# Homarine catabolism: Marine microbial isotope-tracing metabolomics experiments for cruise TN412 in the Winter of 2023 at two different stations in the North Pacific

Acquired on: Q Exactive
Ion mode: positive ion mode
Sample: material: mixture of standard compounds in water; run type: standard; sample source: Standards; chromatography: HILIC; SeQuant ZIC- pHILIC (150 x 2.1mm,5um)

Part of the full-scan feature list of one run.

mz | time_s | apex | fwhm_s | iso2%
353.936 | 174 | 8.2e4 | 18 | -
114.128 | 174 | 4.2e4 | 35 | -
310.311 | 174 | 3.0e4 | 71 | -
474.201 | 174 | 2.6e4 | 13 | -
150.027 | 174 | 2.4e4 | 13 | -
492.324 | 175 | 3.4e4 | 57 | -
99.092 | 175 | 2.9e4 | 12 | -
149.117 | 175 | 2.7e4 | 12 | -
367.094 | 176 | 1.4e5 | 60 | -
392.288 | 176 | 4.9e4 | 22 | -
420.146 | 176 | 4.2e4 | 46 | -
144.077 | 176 | 3.4e4 | 26 | -
415.212 | 176 | 2.6e4 | 11 | -
97.089 | 177 | 4.8e4 | 66 | -
534.329 | 178 | 3.1e4 | 34 | -
137.082 | 179 | 1.3e5 | 4 | -
163.098 | 179 | 8.1e4 | 5 | -
149.082 | 179 | 6.6e4 | 5 | -
151.098 | 179 | 6.4e4 | 4 | -
154.098 | 179 | 4.9e4 | 4 | -
167.093 | 179 | 4.4e4 | 17 | -
107.061 | 179 | 3.0e4 | 6 | -
236.113 | 179 | 2.7e4 | 6 | -
153.077 | 179 | 2.5e4 | 9 | -
69.045 | 180 | 1.3e5 | 13 | -
125.091 | 180 | 2.9e4 | 17 | -
93.045 | 180 | 2.7e4 | 22 | -
112.050 | 181 | 4.0e4 | 17 | -
216.095 | 181 | 3.8e4 | 10 | -
297.041 | 181 | 3.2e4 | 15 | -
82.538 | 181 | 2.6e4 | 8 | -
122.027 | 181 | 1.5e5 | 22 | -
158.154 | 182 | 3.3e4 | 28 | -
227.200 | 182 | 2.8e4 | 15 | -
112.421 | 184 | 4.0e4 | 6 | -
114.113 | 184 | 2.6e4 | 7 | -
286.213 | 184 | 2.6e4 | 14 | -
316.189 | 185 | 4.0e4 | 28 | -
192.996 | 185 | 3.1e4 | 10 | -
219.048 | 185 | 2.6e4 | 14 | -
127.050 | 186 | 1.7e5 | 15 | -
213.094 | 186 | 3.5e4 | 15 | -
112.201 | 186 | 3.0e4 | 5 | -
160.023 | 186 | 2.8e4 | 16 | -
139.123 | 186 | 2.7e4 | 23 | -
160.097 | 187 | 3.1e4 | 5 | -
212.041 | 187 | 2.8e4 | 8 | -
235.081 | 188 | 7.9e4 | 22 | -
112.421 | 188 | 4.2e4 | 4 | -
424.264 | 188 | 3.0e4 | 22 | -
73.040 | 188 | 2.5e4 | 15 | -
112.175 | 190 | 5.4e4 | 27 | -
384.359 | 190 | 4.2e4 | 28 | -
109.102 | 190 | 3.7e4 | 17 | -
112.062 | 190 | 3.3e4 | 17 | -
405.200 | 190 | 2.9e4 | 42 | -
99.092 | 190 | 2.6e4 | 16 | -
172.018 | 190 | 2.5e4 | 11 | -
230.038 | 190 | 2.5e4 | 8 | -
171.138 | 191 | 3.4e4 | 55 | -
295.034 | 191 | 3.4e4 | 9 | -
436.343 | 191 | 2.7e4 | 22 | -
149.117 | 191 | 2.7e4 | 11 | -
142.123 | 191 | 2.6e4 | 6 | -
236.073 | 192 | 6.7e4 | 27 | -
285.200 | 192 | 4.8e4 | 30 | -
154.098 | 192 | 2.6e4 | 12 | -
190.050 | 192 | 2.5e4 | 13 | -
158.045 | 193 | 6.0e4 | 27 | -
112.051 | 193 | 4.8e4 | 13 | -
193.095 | 194 | 7.5e4 | 27 | -
250.051 | 194 | 5.6e4 | 30 | -
279.159 | 194 | 5.6e4 | 8 | -
253.969 | 194 | 3.9e4 | 20 | -
128.071 | 196 | 3.3e4 | 29 | -
112.421 | 197 | 4.7e4 | 10 | -
234.186 | 198 | 4.9e4 | 13 | -
526.080 | 198 | 4.1e4 | 16 | -
384.220 | 198 | 4.0e4 | 11 | -
212.053 | 198 | 3.5e4 | 18 | -
315.301 | 198 | 2.7e4 | 5 | -
208.983 | 199 | 1.5e5 | 23 | -
402.060 | 200 | 2.9e4 | 7 | -
314.992 | 201 | 2.0e5 | 17 | -
460.994 | 201 | 5.1e4 | 9 | -
380.079 | 202 | 9.2e4 | 22 | -
223.097 | 202 | 4.9e4 | 16 | -
355.935 | 202 | 3.4e4 | 13 | -
366.373 | 202 | 3.2e4 | 10 | -
282.030 | 202 | 3.1e4 | 13 | -
358.234 | 202 | 3.0e4 | 38 | -
274.955 | 203 | 5.4e4 | 22 | -
198.185 | 203 | 4.5e4 | 111 | -
293.010 | 203 | 4.2e4 | 15 | -
257.267 | 203 | 4.0e4 | 38 | -
285.098 | 203 | 4.9e4 | 22 | -
210.017 | 203 | 4.7e4 | 20 | -
399.109 | 203 | 3.8e4 | 20 | -
86.061 | 204 | 2.0e5 | 144 | -
126.066 | 204 | 2.0e5 | 6 | -
102.067 | 204 | 1.7e5 | 5 | -
117.066 | 204 | 1.6e5 | 5 | -
138.066 | 204 | 1.4e5 | 4 | -
113.071 | 204 | 1.4e5 | 15 | -
166.098 | 204 | 1.4e5 | 4 | -
108.056 | 204 | 1.3e5 | 4 | -
165.114 | 204 | 1.3e5 | 5 | -
128.082 | 204 | 1.3e5 | 5 | -
89.072 | 204 | 1.2e5 | 12 | -
109.076 | 204 | 1.0e5 | 5 | -
111.092 | 204 | 1.0e5 | 6 | -
87.092 | 204 | 1.0e5 | 5 | -
100.051 | 204 | 9.9e4 | 9 | -
127.087 | 204 | 9.4e4 | 7 | -
195.123 | 204 | 8.6e4 | 14 | -
114.067 | 204 | 8.5e4 | 5 | -
138.103 | 204 | 8.4e4 | 7 | -
100.040 | 204 | 6.2e4 | 5 | -
195.088 | 204 | 5.6e4 | 6 | -
124.041 | 204 | 5.3e4 | 11 | -
85.051 | 204 | 3.6e4 | 9 | -
230.140 | 204 | 3.3e4 | 13 | -
365.207 | 205 | 4.7e4 | 19 | -
335.158 | 205 | 4.3e4 | 5 | -
115.095 | 205 | 4.1e4 | 16 | -
112.062 | 206 | 1.7e5 | 8 | -
96.045 | 206 | 7.1e4 | 14 | -
73.066 | 206 | 4.4e4 | 17 | -
369.135 | 206 | 4.4e4 | 11 | -
70.066 | 207 | 1.2e5 | 14 | -
212.074 | 207 | 1.2e5 | 32 | -
96.056 | 207 | 6.3e4 | 23 | -
105.045 | 207 | 4.0e4 | 7 | -
82.014 | 207 | 4.0e4 | 8 | -
314.947 | 208 | 5.6e4 | 11 | -
228.232 | 208 | 4.3e4 | 15 | -
91.030 | 210 | 9.0e4 | 153 | -
136.062 | 210 | 5.1e4 | 10 | -
228.069 | 211 | 7.0e4 | 46 | -
106.066 | 211 | 4.4e4 | 20 | -
150.174 | 212 | 1.3e5 | 14 | -
149.981 | 212 | 8.8e4 | 16 | -
313.996 | 212 | 7.6e4 | 9 | -
150.213 | 212 | 6.3e4 | 16 | -
112.421 | 212 | 5.5e4 | 9 | -
108.044 | 212 | 1.1e5 | 15 | -
94.041 | 212 | 9.7e4 | 18 | -
338.056 | 212 | 6.0e4 | 51 | -
362.093 | 212 | 5.5e4 | 16 | -
121.051 | 212 | 5.5e4 | 9 | -
312.041 | 212 | 4.9e4 | 47 | -
135.054 | 213 | 1.2e5 | 16 | -
95.025 | 213 | 1.0e5 | 26 | -
213.094 | 213 | 4.5e4 | 31 | -
91.051 | 213 | 4.4e4 | 5 | -
164.136 | 213 | 4.3e4 | 4 | -
123.973 | 213 | 4.1e4 | 6 | -
123.928 | 213 | 3.7e4 | 7 | -
105.045 | 213 | 3.5e4 | 6 | -
149.601 | 214 | 1.2e5 | 15 | -
150.556 | 214 | 1.1e5 | 14 | -
215.088 | 214 | 5.5e4 | 18 | -
281.150 | 215 | 6.7e4 | 23 | -
133.051 | 215 | 6.6e4 | 21 | -
97.040 | 215 | 5.3e4 | 17 | -
127.087 | 215 | 4.0e4 | 5 | -
251.985 | 216 | 1.0e5 | 27 | -
210.059 | 216 | 7.8e4 | 36 | -
94.046 | 217 | 1.0e5 | 76 | -
361.165 | 217 | 5.5e4 | 14 | -
149.604 | 217 | 4.9e4 | 7 | -
180.160 | 218 | 7.7e4 | 35 | -
112.175 | 218 | 6.9e4 | 9 | -
550.130 | 218 | 6.3e4 | 12 | -
152.084 | 219 | 1.9e5 | 20 | -
234.918 | 219 | 1.1e5 | 72 | -
168.946 | 219 | 9.3e4 | 28 | -
149.070 | 219 | 5.3e4 | 17 | -
474.201 | 219 | 4.6e4 | 26 | -
459.115 | 219 | 3.9e4 | 5 | -
227.191 | 219 | 3.5e4 | 8 | -
212.033 | 220 | 8.5e4 | 96 | -
511.163 | 220 | 6.6e4 | 20 | -
334.944 | 220 | 5.5e4 | 17 | -
91.042 | 220 | 3.5e4 | 19 | -
82.066 | 222 | 4.5e4 | 56 | -
115.095 | 222 | 3.9e4 | 18 | -
230.140 | 222 | 3.5e4 | 24 | -
152.047 | 222 | 2.9e4 | 15 | -
62.982 | 222 | 1.7e5 | 96 | -
285.098 | 222 | 3.7e4 | 32 | -
159.030 | 223 | 4.3e4 | 15 | -
217.089 | 224 | 4.2e4 | 17 | -
274.910 | 225 | 6.9e4 | 31 | -
362.093 | 225 | 4.5e4 | 34 | -
71.050 | 225 | 4.2e4 | 20 | -
164.136 | 225 | 3.9e4 | 42 | -
144.139 | 225 | 2.7e4 | 7 | -
70.066 | 226 | 7.5e4 | 56 | -
384.359 | 226 | 4.0e4 | 48 | -
